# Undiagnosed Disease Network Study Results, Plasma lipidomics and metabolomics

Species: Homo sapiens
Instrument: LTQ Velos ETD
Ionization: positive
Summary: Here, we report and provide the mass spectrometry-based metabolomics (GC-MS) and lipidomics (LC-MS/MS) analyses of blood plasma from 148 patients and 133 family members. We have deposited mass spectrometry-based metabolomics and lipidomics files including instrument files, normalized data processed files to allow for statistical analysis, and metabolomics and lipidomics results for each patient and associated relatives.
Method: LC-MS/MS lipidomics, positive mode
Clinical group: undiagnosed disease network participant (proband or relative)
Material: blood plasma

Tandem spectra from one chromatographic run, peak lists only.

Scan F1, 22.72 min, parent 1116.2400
993.006 : 1.00 / 1009.048 : 0.58 / 630.557 : 0.33 / 904.996 : 0.26 / 612.552 : 0.22 / 1099.184 : 0.22 / 1067.065 : 0.21 / 979.100 : 0.17 / 262.331 : 0.14 / 1081.088 : 0.13 / 954.771 : 0.12 / 1098.476 : 0.07 / 891.095 : 0.07 / 792.588 : 0.06 / 993.701 : 0.04 / 614.703 : 0.04 / 830.948 : 0.04 / 355.012 : 0.04

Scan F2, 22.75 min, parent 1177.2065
1143.145 : 1.00 / 1160.425 : 0.59 / 1041.102 : 0.52 / 1144.453 : 0.41 / 1054.972 : 0.38 / 1161.187 : 0.37 / 1071.148 : 0.29 / 730.955 : 0.21 / 1129.141 : 0.15 / 387.032 : 0.15 / 1038.598 : 0.10 / 1141.658 : 0.08 / 639.397 : 0.04

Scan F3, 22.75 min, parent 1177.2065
1039.884 : 1.00 / 1143.882 : 0.63 / 966.171 : 0.56 / 1160.145 : 0.52 / 1127.821 : 0.26 / 906.346 : 0.25 / 891.885 : 0.18 / 951.188 : 0.16 / 1035.692 : 0.16 / 1070.098 : 0.15 / 638.423 : 0.15 / 1014.895 : 0.15 / 905.412 : 0.09 / 1053.940 : 0.09 / 954.732 : 0.09 / 796.444 : 0.08 / 1142.115 : 0.06 / 877.731 : 0.06

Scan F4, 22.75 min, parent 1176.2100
1038.933 : 1.00 / 1142.950 : 0.59 / 1141.042 : 0.54 / 1053.112 : 0.53 / 1069.111 : 0.46 / 1159.030 : 0.37 / 1087.862 : 0.24 / 1127.110 : 0.22 / 1159.738 : 0.19 / 1157.270 : 0.18 / 891.282 : 0.17 / 770.925 : 0.15 / 682.914 : 0.12 / 964.936 : 0.11 / 489.110 : 0.08 / 830.842 : 0.08 / 746.187 : 0.08 / 742.858 : 0.07

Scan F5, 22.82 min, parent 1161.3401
1113.092 : 1.00 / 355.122 : 0.60 / 429.092 : 0.55 / 1127.047 : 0.51 / 341.252 : 0.46 / 1112.229 : 0.43 / 430.094 : 0.35 / 280.932 : 0.28 / 1053.034 : 0.27 / 430.976 : 0.26 / 372.161 : 0.23 / 371.172 : 0.23 / 503.170 : 0.18 / 357.063 : 0.16 / 343.099 : 0.15 / 503.942 : 0.11 / 668.964 : 0.07 / 266.860 : 0.07

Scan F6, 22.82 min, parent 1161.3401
1112.291 : 1.00 / 355.128 : 0.72 / 1111.647 : 0.53 / 356.052 : 0.37 / 1126.182 : 0.34 / 340.996 : 0.29 / 429.232 : 0.29 / 430.143 : 0.24 / 1110.273 : 0.21 / 652.073 : 0.19 / 872.142 : 0.15 / 1124.451 : 0.15 / 874.204 : 0.12 / 969.316 : 0.12 / 445.995 : 0.09 / 504.200 : 0.08 / 1094.982 : 0.07 / 503.199 : 0.07

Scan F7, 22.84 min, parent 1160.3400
1111.165 : 1.00 / 429.103 : 0.65 / 355.231 : 0.47 / 577.181 : 0.33 / 1135.218 : 0.28 / 340.857 : 0.25 / 280.888 : 0.19 / 889.414 : 0.17 / 872.922 : 0.14 / 740.557 : 0.11 / 1124.372 : 0.09 / 877.980 : 0.09 / 998.880 : 0.06 / 327.102 : 0.06 / 269.082 : 0.05 / 370.949 : 0.04 / 1072.710 : 0.04 / 369.283 : 0.04

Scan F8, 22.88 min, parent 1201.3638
1160.537 : 1.00 / 816.988 : 0.77 / 793.048 : 0.72 / 1112.927 : 0.36 / 728.675 : 0.34 / 831.115 : 0.27 / 650.278 : 0.26 / 1038.894 : 0.23 / 1148.774 : 0.22 / 1153.895 : 0.20 / 836.045 : 0.18

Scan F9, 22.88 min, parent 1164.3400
355.002 : 1.00 / 1115.228 : 0.69 / 357.118 : 0.53 / 431.074 : 0.50 / 498.528 : 0.40 / 358.182 : 0.37 / 810.476 : 0.33 / 375.049 : 0.23 / 356.091 : 0.22 / 281.046 : 0.19 / 429.995 : 0.19 / 433.336 : 0.15 / 283.075 : 0.14 / 370.972 : 0.14 / 1129.239 : 0.13 / 521.164 : 0.12 / 359.261 : 0.12 / 429.004 : 0.11

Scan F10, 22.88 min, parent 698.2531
221.084 : 1.00 / 225.043 : 0.47 / 281.051 : 0.43 / 149.045 : 0.37 / 207.032 : 0.31 / 295.103 : 0.23 / 147.065 : 0.23 / 299.061 : 0.20 / 239.095 : 0.20 / 355.069 : 0.09 / 369.121 : 0.08 / 209.011 : 0.04 / 167.055 : 0.03 / 341.017 : 0.02 / 313.113 : 0.02 / 266.998 : 0.02 / 359.029 : 0.01 / 285.009 : 0.01

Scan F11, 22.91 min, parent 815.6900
184.038 : 1.00 / 185.013 : 0.28 / 797.661 : 0.20 / 186.042 : 0.08 / 796.761 : 0.02

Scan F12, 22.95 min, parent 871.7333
813.470 : 1.00 / 688.452 : 0.70 / 852.551 : 0.48 / 826.543 : 0.38 / 825.501 : 0.30 / 597.277 : 0.28 / 853.631 : 0.25 / 791.555 : 0.25 / 604.448 : 0.25 / 787.471 : 0.23 / 689.536 : 0.22 / 747.550 : 0.20 / 812.509 : 0.19 / 269.033 : 0.15 / 620.036 : 0.14 / 586.351 : 0.13 / 268.017 : 0.10 / 778.286 : 0.09

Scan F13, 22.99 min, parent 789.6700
184.017 : 1.00 / 185.001 : 0.20 / 770.587 : 0.12 / 771.613 : 0.06 / 186.010 : 0.03

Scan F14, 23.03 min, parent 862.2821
237.034 : 1.00 / 311.072 : 0.13 / 802.559 : 0.13 / 371.107 : 0.09 / 355.068 : 0.07 / 207.006 : 0.06 / 445.052 : 0.06 / 803.565 : 0.06 / 385.052 : 0.06 / 184.024 : 0.04 / 459.066 : 0.04 / 533.092 : 0.04 / 429.098 : 0.04 / 607.069 : 0.04 / 223.118 : 0.03 / 681.053 : 0.03 / 281.078 : 0.03 / 341.044 : 0.03

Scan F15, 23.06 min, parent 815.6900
184.002 : 1.00 / 185.004 : 0.23 / 797.623 : 0.21 / 186.121 : 0.09

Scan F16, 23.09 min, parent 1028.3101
237.079 : 1.00 / 238.079 : 0.26 / 239.076 : 0.18 / 311.098 : 0.06 / 207.068 : 0.05 / 163.060 : 0.04 / 223.064 : 0.04 / 312.096 : 0.03 / 281.052 : 0.02 / 224.064 : 0.02 / 93.090 : 0.02 / 225.044 : 0.01 / 1005.686 : 0.01 / 248.181 : 0.01 / 740.633 : 0.01 / 192.003 : 0.01 / 220.940 : 0.01 / 251.205 : 0.01

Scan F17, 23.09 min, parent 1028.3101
979.201 : 1.00 / 978.318 : 0.18 / 237.077 : 0.12 / 757.045 : 0.04 / 238.057 : 0.02 / 683.286 : 0.02 / 755.734 : 0.02 / 239.001 : 0.02 / 312.133 : 0.01 / 609.199 : 0.01 / 681.196 : 0.01

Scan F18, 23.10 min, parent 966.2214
668.955 : 1.00 / 221.084 : 0.79 / 149.045 : 0.65 / 594.936 : 0.64 / 534.969 : 0.52 / 147.065 : 0.41 / 460.950 : 0.35 / 281.051 : 0.25 / 400.984 : 0.23 / 225.043 : 0.20 / 239.095 : 0.19 / 341.017 : 0.14 / 207.032 : 0.14 / 299.061 : 0.13 / 608.987 : 0.10 / 475.004 : 0.10 / 415.036 : 0.09 / 355.069 : 0.09

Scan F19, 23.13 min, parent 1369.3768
1335.192 : 1.00 / 355.138 : 0.39 / 428.985 : 0.33 / 1334.290 : 0.27 / 504.130 : 0.21 / 503.056 : 0.16 / 430.026 : 0.13 / 505.207 : 0.11 / 340.948 : 0.10 / 447.153 : 0.07 / 281.222 : 0.07 / 1319.309 : 0.07 / 357.057 : 0.07 / 356.069 : 0.06 / 594.148 : 0.06 / 327.057 : 0.05 / 1097.031 : 0.05 / 445.893 : 0.05

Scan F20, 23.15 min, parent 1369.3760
1334.134 : 1.00 / 429.000 : 0.50 / 341.047 : 0.21 / 355.075 : 0.21 / 1096.225 : 0.18 / 1330.557 : 0.11 / 360.027 : 0.09 / 503.103 : 0.09 / 504.081 : 0.07 / 430.127 : 0.07 / 1334.808 : 0.06 / 281.128 : 0.06 / 281.733 : 0.06 / 1206.951 : 0.05 / 519.919 : 0.05 / 359.031 : 0.05 / 295.218 : 0.04 / 1038.362 : 0.04

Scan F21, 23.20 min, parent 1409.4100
1024.851 : 1.00 / 817.119 : 0.66 / 1321.259 : 0.50 / 1247.115 : 0.46 / 1296.097 : 0.22 / 623.170 : 0.20

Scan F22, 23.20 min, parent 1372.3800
355.010 : 1.00 / 1337.328 : 0.90 / 1336.567 : 0.75 / 430.172 : 0.58 / 341.126 : 0.45 / 431.149 : 0.43 / 432.132 : 0.40 / 429.120 : 0.32 / 372.139 : 0.29 / 355.887 : 0.22 / 1320.957 : 0.21 / 520.112 : 0.18 / 504.061 : 0.15 / 1322.849 : 0.15 / 342.230 : 0.13 / 343.000 : 0.12 / 371.019 : 0.12 / 374.013 : 0.11

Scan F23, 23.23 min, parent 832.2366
355.069 : 1.00 / 281.051 : 0.55 / 221.084 : 0.50 / 341.018 : 0.28 / 415.037 : 0.26 / 149.045 : 0.24 / 299.061 : 0.22 / 266.999 : 0.16 / 147.066 : 0.15 / 285.010 : 0.15 / 400.984 : 0.14 / 225.043 : 0.13 / 359.028 : 0.12 / 239.095 : 0.11 / 207.032 : 0.08 / 326.965 : 0.07 / 429.089 : 0.06 / 344.976 : 0.05

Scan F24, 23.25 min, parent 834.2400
355.069 : 1.00 / 221.084 : 0.76 / 357.067 : 0.72 / 281.051 : 0.65 / 356.070 : 0.51 / 149.045 : 0.46 / 341.017 : 0.32 / 299.061 : 0.29 / 147.065 : 0.25 / 283.048 : 0.25 / 282.051 : 0.23 / 417.033 : 0.22 / 415.036 : 0.20 / 285.009 : 0.19 / 343.015 : 0.19 / 266.998 : 0.18 / 225.042 : 0.18 / 222.085 : 0.18

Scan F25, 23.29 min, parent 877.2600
184.071 : 1.00 / 637.449 : 0.34 / 455.402 : 0.22 / 554.334 : 0.18 / 595.152 : 0.15 / 788.823 : 0.14 / 535.974 : 0.14 / 796.733 : 0.13 / 817.771 : 0.12 / 807.452 : 0.12 / 461.045 : 0.11 / 751.772 : 0.08 / 818.619 : 0.08 / 867.681 : 0.08 / 641.321 : 0.08 / 819.544 : 0.07 / 384.966 : 0.07 / 208.034 : 0.06

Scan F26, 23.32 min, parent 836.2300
357.067 : 1.00 / 652.599 : 0.73 / 221.084 : 0.69 / 355.069 : 0.65 / 356.070 : 0.55 / 283.048 : 0.47 / 149.044 : 0.47 / 281.051 : 0.46 / 223.080 : 0.45 / 358.067 : 0.37 / 776.592 : 0.29 / 343.014 : 0.29 / 417.035 : 0.27 / 222.085 : 0.27 / 359.065 : 0.25 / 147.065 : 0.24 / 282.051 : 0.24 / 653.604 : 0.22

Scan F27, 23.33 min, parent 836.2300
357.029 : 1.00 / 776.534 : 0.66 / 355.033 : 0.58 / 356.059 : 0.49 / 358.043 : 0.43 / 777.555 : 0.40 / 359.039 : 0.29 / 281.056 : 0.21 / 505.039 : 0.19 / 282.999 : 0.18 / 282.038 : 0.14 / 431.125 : 0.13 / 506.106 : 0.10 / 266.977 : 0.09 / 268.992 : 0.09 / 433.052 : 0.09 / 507.144 : 0.08 / 285.063 : 0.08

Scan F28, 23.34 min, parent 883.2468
464.341 : 1.00 / 184.073 : 0.70 / 279.147 : 0.32 / 641.604 : 0.24 / 404.321 : 0.23 / 765.590 : 0.21 / 465.343 : 0.20 / 640.596 : 0.19 / 764.594 : 0.13 / 185.076 : 0.10 / 186.077 : 0.08 / 166.063 : 0.08 / 104.107 : 0.07 / 280.150 : 0.06 / 666.682 : 0.05 / 403.086 : 0.05 / 278.269 : 0.05 / 184.024 : 0.05

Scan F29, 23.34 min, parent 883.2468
823.622 : 1.00 / 824.677 : 0.88 / 464.301 : 0.59 / 822.623 : 0.42 / 825.685 : 0.24 / 465.386 : 0.22 / 279.105 : 0.22 / 524.309 : 0.11 / 865.778 : 0.10 / 821.866 : 0.08 / 523.608 : 0.07 / 846.250 : 0.06 / 525.424 : 0.06 / 847.482 : 0.05 / 852.946 : 0.05 / 765.683 : 0.05 / 764.693 : 0.04 / 849.835 : 0.04

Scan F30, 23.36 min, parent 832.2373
355.069 : 1.00 / 281.051 : 0.55 / 221.084 : 0.50 / 341.017 : 0.29 / 149.045 : 0.25 / 415.036 : 0.24 / 299.061 : 0.24 / 285.009 : 0.15 / 147.065 : 0.14 / 266.999 : 0.14 / 225.042 : 0.13 / 359.028 : 0.13 / 400.984 : 0.13 / 239.095 : 0.11 / 207.032 : 0.09 / 326.965 : 0.07 / 429.089 : 0.06 / 344.976 : 0.06
